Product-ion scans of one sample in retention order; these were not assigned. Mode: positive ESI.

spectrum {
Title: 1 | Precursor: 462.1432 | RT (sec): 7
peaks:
147.0668 54
341.0102 223
429.0704 109
429.0792 223
429.0938 223
429.1026 168
445.1123 723
445.1212 1000
445.1332 446
462.1378 886
462.1439 946
}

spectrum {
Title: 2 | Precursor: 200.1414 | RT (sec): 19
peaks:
98.9742 622
98.9784 1000
139.9986 575
140.0052 813
158.9916 192
158.9952 622
158.9987 332
159.0130 93
159.0290 238
159.0344 430
200.1449 93
}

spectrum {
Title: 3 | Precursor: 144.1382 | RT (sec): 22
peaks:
60.0490 185
83.9996 130
102.0907 259
102.0936 315
102.9662 315
126.0208 185
144.1345 1000
144.1396 944
}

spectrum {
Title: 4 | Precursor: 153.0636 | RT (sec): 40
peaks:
55.0197 41
59.0623 41
71.0483 41
79.0580 41
83.0609 41
84.0450 41
93.0741 41
97.0704 41
111.0547 82
136.0334 82
136.0383 167
136.0416 249
153.0621 1000
153.0674 792
}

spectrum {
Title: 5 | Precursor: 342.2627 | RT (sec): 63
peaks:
57.0385 47
59.0622 93
283.1840 93
283.2007 93
284.1573 93
298.8763 93
301.1473 93
325.2166 93
342.2584 1000
342.2636 907
}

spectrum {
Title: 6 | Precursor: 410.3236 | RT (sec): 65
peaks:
339.2671 168
357.2639 332
357.2772 668
357.2826 332
357.2879 554
375.2766 109
375.2849 168
375.2931 168
375.3068 168
393.2980 168
393.3232 109
410.3212 1000
}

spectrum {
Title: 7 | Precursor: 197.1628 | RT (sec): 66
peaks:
112.0740 196
152.9293 598
155.0789 196
155.0824 304
197.1639 1000
}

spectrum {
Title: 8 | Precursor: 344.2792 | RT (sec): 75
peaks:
285.2087 138
327.0052 138
327.0742 365
327.0818 271
327.1994 365
327.2045 409
344.2767 1000
}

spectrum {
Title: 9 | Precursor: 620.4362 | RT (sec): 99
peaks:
277.2101 60
410.8621 30
488.9062 30
496.8735 30
513.9554 30
514.9040 30
515.4011 30
516.7267 30
603.4074 60
620.4279 1000
620.4385 779
}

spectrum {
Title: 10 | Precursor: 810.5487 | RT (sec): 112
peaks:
104.1078 49
542.3192 98
779.7817 49
780.0500 49
780.8670 49
781.0013 49
793.0827 49
793.5204 49
801.4805 49
805.7621 49
810.5459 647
810.5540 1000
}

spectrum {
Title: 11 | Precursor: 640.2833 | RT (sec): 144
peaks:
459.1727 54
524.2408 54
542.3027 109
542.3159 223
542.3323 223
640.2823 1000
}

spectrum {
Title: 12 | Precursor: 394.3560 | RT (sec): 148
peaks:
71.0961 47
89.0606 93
195.1220 192
377.3130 383
377.3185 383
377.3267 1000
394.3522 477
}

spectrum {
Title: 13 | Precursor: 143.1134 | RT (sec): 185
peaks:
82.9952 109
84.0799 223
84.0838 223
101.0086 109
101.1066 169
102.0964 169
128.0592 109
143.1151 1000
}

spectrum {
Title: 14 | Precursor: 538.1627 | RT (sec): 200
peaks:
281.0415 104
480.3314 67
480.3438 104
482.3556 67
505.0930 67
521.1236 104
521.4139 67
538.1583 1000
538.1681 585
}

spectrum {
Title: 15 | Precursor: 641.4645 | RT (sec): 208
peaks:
59.0600 103
565.4128 211
581.1941 103
583.3864 160
583.4000 263
583.4068 211
583.4136 314
583.4239 366
641.4573 789
641.4716 1000
}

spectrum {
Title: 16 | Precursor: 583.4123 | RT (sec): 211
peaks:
299.2039 122
565.3972 189
566.4291 61
581.6041 122
583.4149 1000
}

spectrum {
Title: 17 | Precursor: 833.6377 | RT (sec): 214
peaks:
222.1525 40
402.3635 40
596.4996 40
708.0545 40
734.4822 40
745.9990 40
748.9850 40
751.8607 40
756.2527 40
771.3288 40
771.3798 40
771.6977 40
771.7487 40
771.8782 40
771.9999 40
772.1373 40
775.4584 40
833.6311 751
833.6392 1000
}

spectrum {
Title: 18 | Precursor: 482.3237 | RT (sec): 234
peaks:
341.2967 386
341.3019 554
341.3097 668
341.3149 332
465.3866 277
482.3233 1000
}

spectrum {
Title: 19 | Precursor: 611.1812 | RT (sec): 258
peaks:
207.0292 39
355.0720 78
356.0631 78
611.1757 1000
611.1827 798
611.1897 558
}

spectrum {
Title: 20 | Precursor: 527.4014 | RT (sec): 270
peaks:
89.0643 29
518.8777 150
518.8841 179
518.8937 179
518.9034 179
519.3798 59
527.3993 1000
527.4058 547
}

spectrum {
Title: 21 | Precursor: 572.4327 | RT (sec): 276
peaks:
111.1200 49
563.9063 201
563.9130 299
563.9230 201
563.9365 152
572.4268 1000
572.4335 701
572.4402 549
}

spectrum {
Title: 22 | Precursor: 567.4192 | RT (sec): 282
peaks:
187.1486 69
429.3132 69
549.3758 69
549.3890 107
549.4023 245
549.4288 107
567.4109 1000
567.4210 607
}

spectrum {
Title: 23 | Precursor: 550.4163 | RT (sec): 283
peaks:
490.2621 72
541.9000 149
541.9066 112
550.4089 1000
550.4156 703
550.4222 924
}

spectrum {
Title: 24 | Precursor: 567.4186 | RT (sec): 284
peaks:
197.1301 88
429.3160 88
507.2060 44
508.9608 44
509.4071 44
523.1858 44
523.9584 44
526.1826 44
531.3322 44
549.3491 44
549.3889 181
549.4021 225
549.4286 137
565.6519 44
567.4107 1000
567.4174 815
567.4242 634
}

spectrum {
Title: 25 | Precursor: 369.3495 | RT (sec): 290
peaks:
57.0845 54
59.0677 109
161.1313 168
243.2055 109
369.3443 723
369.3497 1000
}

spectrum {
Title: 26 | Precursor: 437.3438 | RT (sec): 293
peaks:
149.0230 72
150.0251 72
280.1607 72
392.2785 149
392.2841 185
392.2897 333
420.3817 112
420.4049 72
437.3456 1000
}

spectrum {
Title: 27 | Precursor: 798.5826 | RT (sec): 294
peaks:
65.0395 78
167.0386 78
391.2637 305
391.2749 1000
391.2833 996
391.3029 383
408.2947 115
408.3118 115
795.5354 37
798.5750 416
798.5869 190
}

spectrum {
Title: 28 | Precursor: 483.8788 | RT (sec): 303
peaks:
85.1038 61
466.8486 122
475.3524 250
475.3616 250
475.3770 250
483.8769 1000
}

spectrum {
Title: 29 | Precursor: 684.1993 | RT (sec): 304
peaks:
429.0879 129
667.5290 200
684.2011 1000
}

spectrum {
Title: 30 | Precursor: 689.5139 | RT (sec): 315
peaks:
298.2615 54
387.2525 54
687.3692 108
689.5194 1000
}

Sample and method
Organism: Homo sapiens
Preparation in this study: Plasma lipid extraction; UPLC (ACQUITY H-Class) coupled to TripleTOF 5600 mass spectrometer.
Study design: Plasma lipidomics of women with cervical intraepithelial neoplasia grades 1 and 2/3, cervical cancer, and healthy controls. The study asks how plasma lipids change along progression from normal to precancer to cancer.
Material: plasma
Clinical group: cervical intraepithelial neoplasia grade 1
Title: Comparable plasma lipid changes in patients with high-grade cervical intraepithelial neoplasia and patients with cervical cancer
